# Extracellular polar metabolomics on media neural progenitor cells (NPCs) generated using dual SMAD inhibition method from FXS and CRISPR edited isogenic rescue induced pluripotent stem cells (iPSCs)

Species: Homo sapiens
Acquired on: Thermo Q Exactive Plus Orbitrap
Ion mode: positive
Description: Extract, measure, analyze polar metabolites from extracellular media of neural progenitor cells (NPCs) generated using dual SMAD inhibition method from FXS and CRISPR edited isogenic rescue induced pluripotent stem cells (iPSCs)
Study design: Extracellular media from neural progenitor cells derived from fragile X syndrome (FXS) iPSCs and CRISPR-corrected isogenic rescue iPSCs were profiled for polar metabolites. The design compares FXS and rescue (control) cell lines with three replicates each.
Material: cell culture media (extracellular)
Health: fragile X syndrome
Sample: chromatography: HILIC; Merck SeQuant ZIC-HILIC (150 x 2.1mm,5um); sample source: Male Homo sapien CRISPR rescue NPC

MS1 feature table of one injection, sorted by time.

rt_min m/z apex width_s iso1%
7.41 313.175 7.6e4 23 -
7.41 207.097 7.5e4 21 -
7.41 288.101 7.1e4 6 -
7.44 297.159 1.9e5 17 -
7.44 348.070 1.4e5 11 -
7.44 253.147 1.2e5 51 -
7.44 141.006 7.5e4 26 -
7.44 236.139 7.0e4 20 -
7.44 136.056 6.4e4 14 -
7.44 118.092 5.7e4 20 -
7.44 160.076 5.2e4 16 -
7.44 170.064 5.1e4 6 -
7.46 270.148 9.7e4 13 -
7.46 182.085 8.6e4 23 -
7.48 212.086 2.4e5 23 -
7.48 246.097 1.1e5 19 -
7.48 227.102 6.9e4 11 -
7.48 477.204 5.7e4 9 -
7.48 177.095 5.3e4 16 -
7.51 713.065 4.0e5 9 -
7.51 198.010 2.3e5 21 -
7.51 80.948 1.5e5 30 -
7.51 381.150 1.1e5 16 -
7.51 212.109 1.0e5 23 -
7.51 450.047 8.9e4 6 -
7.51 157.061 5.5e4 19 -
7.53 338.050 4.2e5 9 -
7.53 158.154 4.1e5 26 -
7.53 711.069 3.6e5 9 -
7.53 715.063 3.5e5 10 -
7.53 340.047 3.4e5 9 -
7.53 91.055 2.9e5 39 -
7.53 499.056 2.9e5 10 -
7.53 448.050 2.5e5 7 -
7.53 179.040 2.4e5 9 -
7.53 497.059 2.4e5 9 -
7.53 183.086 2.4e5 10 -
7.53 717.060 2.3e5 9 -
7.53 501.053 2.2e5 9 -
7.53 709.071 2.0e5 9 -
7.53 177.043 2.0e5 9 -
7.53 342.044 1.5e5 9 -
7.53 391.052 1.5e5 7 -
7.53 304.086 1.5e5 10 -
7.53 287.043 1.4e5 9 -
7.53 393.050 1.3e5 9 -
7.53 223.074 1.2e5 23 -
7.53 283.049 1.1e5 9 -
7.53 719.057 1.1e5 7 -
7.53 164.092 1.1e5 37 -
7.53 442.059 1.1e5 9 -
7.53 503.051 1.0e5 7 -
7.53 506.202 8.8e4 10 -
7.53 395.047 8.4e4 6 -
7.53 495.062 7.8e4 7 -
7.55 156.984 4.4e5 19 -
7.55 446.053 3.7e5 9 -
7.55 444.056 2.9e5 9 -
7.55 336.053 2.3e5 9 -
7.55 285.046 1.9e5 9 -
7.55 129.055 1.7e5 13 -
7.55 165.076 1.6e5 11 -
7.55 147.065 1.4e5 11 -
7.55 287.060 1.2e5 10 -
7.55 200.007 9.1e4 23 -
7.55 219.097 7.9e4 11 -
7.55 225.086 5.6e4 9 -
7.55 212.127 5.5e4 14 -
7.55 207.018 4.9e4 9 -
7.58 137.046 3.3e5 23 -
7.58 212.105 2.4e5 30 -
7.58 215.094 1.2e5 29 -
7.58 158.981 1.2e5 19 -
7.58 151.061 9.7e4 24 -
7.58 264.053 9.6e4 11 -
7.58 341.101 9.6e4 9 -
7.58 115.958 4.8e4 9 -
7.60 102.128 4.5e5 145 -
7.60 152.057 1.3e5 43 -
7.60 302.070 1.1e5 7 -
7.60 138.055 9.6e4 41 -
7.60 197.092 8.6e4 30 -
7.63 174.087 4.3e5 11 -
7.63 114.055 2.3e5 60 -
7.63 75.056 4.9e4 11 -
7.65 347.093 1.8e5 14 -
7.65 284.196 1.6e5 16 -
7.65 204.086 1.6e5 36 -
7.65 403.131 1.1e5 7 -
7.65 247.140 9.1e4 7 -
7.65 200.092 7.3e4 11 -
7.65 230.102 6.5e4 7 -
7.67 316.189 1.5e5 6 -
7.67 200.139 1.0e5 39 -
7.70 141.121 2.7e5 136 -
7.70 304.100 2.3e5 10 -
7.70 274.089 1.2e5 7 -
7.70 222.097 1.1e5 7 -
7.70 122.077 1.0e5 30 -
7.70 383.115 9.5e4 10 -
7.70 280.043 9.1e4 6 -
7.70 216.086 8.0e4 11 -
7.70 186.160 7.4e4 20 -
7.72 234.097 3.7e5 13 -
7.72 385.003 1.7e5 26 -
7.72 193.154 1.5e5 34 -
7.72 416.373 9.8e4 13 -
7.72 200.058 8.5e4 7 -
7.72 386.146 7.6e4 9 -
7.74 233.035 4.0e5 9 -
7.74 198.043 1.9e5 14 -
7.74 235.072 1.6e5 16 -
7.74 299.174 1.0e5 6 -
7.74 203.139 7.5e4 13 -
7.77 202.107 4.8e5 16 -
7.77 153.102 4.7e5 30 -
7.77 158.128 4.1e5 34 -
7.77 89.108 4.0e5 30 -
7.77 187.108 3.5e5 16 -
7.77 197.128 3.4e5 23 -
7.77 101.108 2.9e5 120 -
7.77 228.086 2.7e5 13 -
7.77 190.107 2.6e5 64 -
7.77 166.134 2.4e5 19 -
7.77 289.136 2.3e5 6 -
7.77 215.139 2.3e5 27 -
7.77 98.060 2.2e5 16 -
7.77 180.138 2.2e5 23 -
7.77 265.111 2.1e5 58 -
7.77 251.160 2.1e5 28 -
7.77 175.144 1.9e5 51 -
7.77 319.133 1.8e5 13 -
7.77 262.091 1.7e5 9 -
7.77 168.149 1.6e5 41 -
7.77 191.081 1.5e5 23 -
7.77 174.103 1.5e5 23 -
7.77 182.165 1.5e5 33 -
7.77 261.030 1.4e5 7 -
7.77 175.086 1.3e5 23 -
7.77 206.128 1.2e5 16 -
7.77 112.095 1.1e5 20 -
7.77 202.155 1.1e5 18 -
7.77 237.123 1.0e5 30 -
7.77 159.091 9.8e4 13 -
7.77 275.160 8.3e4 11 -
7.79 156.095 2.7e5 17 -
7.79 110.067 2.4e5 11 -
7.79 406.070 2.4e5 13 -
7.79 223.165 2.2e5 83 -
7.79 327.067 1.2e5 13 -
7.79 174.124 1.0e5 17 -
7.79 441.156 9.5e4 7 -
7.79 302.170 8.7e4 10 -
7.82 350.148 3.6e5 9 -
7.82 213.090 2.6e5 14 -
7.82 91.029 2.0e5 18 -
7.82 121.063 1.8e5 10 -
7.82 234.054 1.3e5 13 -
7.82 161.092 1.1e5 11 -
7.84 232.040 1.6e5 24 -
7.84 297.111 1.6e5 10 -
7.84 518.138 1.5e5 14 -
7.84 338.075 1.2e5 13 -
7.84 180.062 1.1e5 6 -
7.86 184.097 3.7e5 17 -
7.86 168.113 2.2e5 33 -
7.86 158.030 2.0e5 14 -
7.86 394.175 2.0e5 13 -
7.86 119.118 1.6e5 129 -
7.86 150.102 1.5e5 26 -
7.86 190.055 1.4e5 14 -
7.86 196.108 1.4e5 14 -
7.86 160.087 1.0e5 10 -
7.86 81.034 9.4e4 13 -
7.89 110.068 3.9e5 7 -
7.89 166.086 3.7e5 34 -
7.89 194.033 3.3e5 13 -
7.89 256.129 3.1e5 31 -
7.89 138.066 3.0e5 14 -
7.89 142.097 2.8e5 130 -
7.89 182.092 2.7e5 17 -
7.89 156.090 2.7e5 18 -
7.89 300.119 2.5e5 13 -
7.89 139.050 2.5e5 24 -
7.89 204.124 2.2e5 7 -
7.89 282.108 2.2e5 20 -
7.89 156.060 2.1e5 11 -
7.89 192.076 1.8e5 16 -
7.89 249.144 1.7e5 36 -
7.89 161.128 1.4e5 30 -
7.89 266.171 1.4e5 27 -
7.89 120.081 1.3e5 21 -
7.89 199.056 1.3e5 18 -
7.89 292.122 1.3e5 14 -
7.89 157.045 1.1e5 10 -
7.89 141.071 9.8e4 16 -
7.89 180.076 9.6e4 14 -
7.89 210.087 8.3e4 11 -
7.89 225.123 8.2e4 26 -
7.91 148.087 4.3e5 14 -
